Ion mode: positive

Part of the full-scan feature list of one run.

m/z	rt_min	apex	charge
105.954	17.60	4.3e1	-
112.086	17.60	3.5e1	-
955.612	17.61	7.6e1	-
529.394	17.61	4.1e1	-
928.564	17.61	4.7e1	1
677.362	17.61	4.1e1	-
111.090	17.62	2.3e1	-
606.282	17.63	2.9e1	-
102.089	17.64	9.6e1	-
848.488	17.64	4.1e1	-
440.351	17.65	2.4e1	-
959.569	17.66	2.5e1	-
489.347	17.66	2.6e1	-
335.259	17.67	3.3e1	-
484.380	17.69	2.5e1	1
742.384	17.69	2.4e1	-
862.474	17.70	2.3e1	-
124.087	17.71	3.3e1	-
954.604	17.72	7.7e1	-
149.020	17.72	3.3e1	-
445.359	17.72	4.7e1	-
822.439	17.72	2.7e1	-
607.296	17.75	4.5e1	-
570.508	17.76	4.4e1	-
273.164	17.77	3.1e1	-
190.959	17.77	4.2e1	-
880.487	17.81	6.0e1	-
244.886	17.81	4.9e1	-
275.890	17.82	8.9e1	-
296.881	17.82	7.8e1	-
102.507	17.82	7.4e1	-
488.254	17.82	5.7e1	-
590.665	17.82	5.6e1	-
113.524	17.82	4.5e1	-
135.970	17.83	1.0e2	-
266.885	17.83	6.0e1	-
595.458	17.83	3.3e1	-
195.992	17.83	9.5e1	-
112.968	17.83	7.0e1	-
127.966	17.84	3.6e1	-
153.959	17.85	9.1e1	-
149.935	17.85	8.9e1	-
496.243	17.85	8.0e1	-
341.887	17.85	5.7e1	-
416.833	17.85	2.6e1	-
155.969	17.86	9.1e1	-
180.973	17.87	4.2e1	-
482.823	17.87	4.1e1	-
150.990	17.87	2.8e1	-
137.923	17.88	4.0e1	-
149.025	17.88	3.8e1	-
165.984	17.88	3.6e1	-
279.854	17.88	7.5e1	-
201.973	17.88	5.8e1	-
497.733	17.88	4.9e1	-
271.887	17.90	6.0e1	-
110.950	17.90	5.1e1	-
156.990	17.90	3.7e1	-
254.887	17.90	3.6e1	-
367.798	17.91	2.5e1	-
225.883	17.92	5.7e1	-
177.052	17.92	3.9e1	-
243.881	17.93	2.9e1	-
349.797	17.93	2.5e1	-
289.882	17.94	6.3e1	-
294.862	17.94	4.8e1	-
185.984	17.94	4.3e1	-
365.785	17.94	3.7e1	-
528.689	17.94	3.2e1	-
570.636	17.94	2.6e1	-
408.781	17.95	7.5e1	-
244.871	17.95	7.4e1	-
330.786	17.95	5.2e1	-
385.833	17.95	2.7e1	-
277.858	17.96	6.6e1	-
122.965	17.96	5.6e1	-
226.893	17.96	2.3e1	-
147.935	17.97	1.0e2	-
114.222	17.97	6.6e1	-
479.698	17.97	3.8e1	-
363.785	17.98	9.6e1	-
304.883	17.98	9.2e1	-
318.789	17.98	6.3e1	-
110.017	17.99	1.1e2	-
131.974	17.99	4.7e1	-
288.884	17.99	4.7e1	-
217.860	17.99	3.6e1	-
263.861	17.99	9.1e1	-
112.523	17.99	3.0e1	-
461.718	17.99	2.7e1	-
248.860	18.00	9.4e1	-
298.867	18.00	8.3e1	-
149.933	18.00	8.0e1	-
114.277	18.00	5.1e1	-
124.958	18.00	3.8e1	-
250.859	18.00	3.5e1	-
136.460	18.00	3.3e1	-
343.807	18.00	3.2e1	-
411.759	18.00	2.8e1	-
623.611	18.00	2.6e1	-
597.634	18.00	2.5e1	-
610.622	18.00	2.4e1	-
108.908	18.00	2.3e1	-
156.972	18.01	7.7e1	-
285.888	18.01	5.5e1	-
262.865	18.01	5.2e1	-
276.892	18.01	3.8e1	-
361.782	18.01	3.7e1	-
305.877	18.01	2.9e1	-
412.767	18.01	2.6e1	-
708.519	18.01	2.5e1	-
470.698	18.01	2.3e1	-
289.885	18.02	7.3e1	-
384.829	18.02	5.8e1	-
277.854	18.02	5.2e1	-
475.680	18.02	3.3e1	-
296.867	18.03	6.2e1	-
710.530	18.03	3.6e1	-
245.856	18.03	3.4e1	-
629.600	18.03	2.6e1	-
601.629	18.03	2.4e1	-
653.575	18.03	2.3e1	-
147.932	18.04	7.7e1	-
499.680	18.04	3.9e1	-
603.614	18.04	2.8e1	-
639.573	18.04	2.6e1	-
656.563	18.04	2.6e1	-
256.850	18.05	1.0e2	-
261.853	18.05	1.0e2	-
296.872	18.05	4.9e1	-
441.765	18.05	4.9e1	-
479.686	18.05	4.8e1	-
519.680	18.05	4.1e1	-
662.559	18.05	3.1e1	-
694.544	18.05	3.0e1	-
611.622	18.05	2.9e1	-
580.608	18.05	2.6e1	-
714.513	18.05	2.4e1	-
303.870	18.05	7.3e1	-
299.876	18.05	6.5e1	-
441.753	18.05	5.0e1	-
447.757	18.05	3.5e1	-
549.641	18.05	3.2e1	-
711.524	18.05	2.8e1	-
686.557	18.05	2.6e1	-
631.581	18.05	2.6e1	-
255.850	18.06	7.8e1	-
480.688	18.06	5.7e1	-
297.875	18.06	5.5e1	-
474.677	18.06	3.4e1	-
490.705	18.06	3.4e1	-
411.750	18.06	3.2e1	-
575.618	18.06	3.1e1	-
657.570	18.06	3.1e1	-
567.626	18.06	2.8e1	-
720.513	18.06	2.6e1	-
461.701	18.06	2.4e1	-
298.862	18.07	1.0e2	-
408.774	18.07	8.2e1	-
397.745	18.07	3.9e1	-
683.549	18.07	3.6e1	-
488.727	18.07	3.5e1	-
341.802	18.07	3.1e1	-
679.557	18.07	3.0e1	-
701.536	18.07	2.5e1	-
403.746	18.08	7.3e1	-
294.873	18.08	7.1e1	-
440.755	18.08	4.3e1	-
482.686	18.08	3.8e1	-
660.556	18.08	3.2e1	-
185.981	18.08	3.2e1	-
524.654	18.08	3.0e1	-
564.640	18.08	2.9e1	-
568.631	18.08	2.6e1	-
750.492	18.08	2.6e1	-
620.591	18.08	2.6e1	-
340.806	18.08	2.5e1	-
405.749	18.09	6.6e1	-
131.972	18.09	4.8e1	-
288.888	18.09	4.5e1	-
398.745	18.09	4.4e1	-
664.558	18.09	3.3e1	-
714.524	18.09	3.0e1	-
543.643	18.09	2.8e1	-
623.601	18.09	2.7e1	-
784.476	18.09	2.7e1	-
599.599	18.09	2.7e1	-
223.986	18.09	2.5e1	-
514.670	18.09	2.5e1	-
697.531	18.09	2.5e1	-
817.438	18.09	2.4e1	-
619.598	18.09	2.4e1	-
402.750	18.10	7.1e1	-
401.747	18.10	6.6e1	-
443.753	18.10	4.7e1	-
667.557	18.10	3.4e1	-
596.605	18.10	3.4e1	-
291.876	18.10	3.4e1	-
692.545	18.10	3.3e1	-
632.580	18.10	2.7e1	-
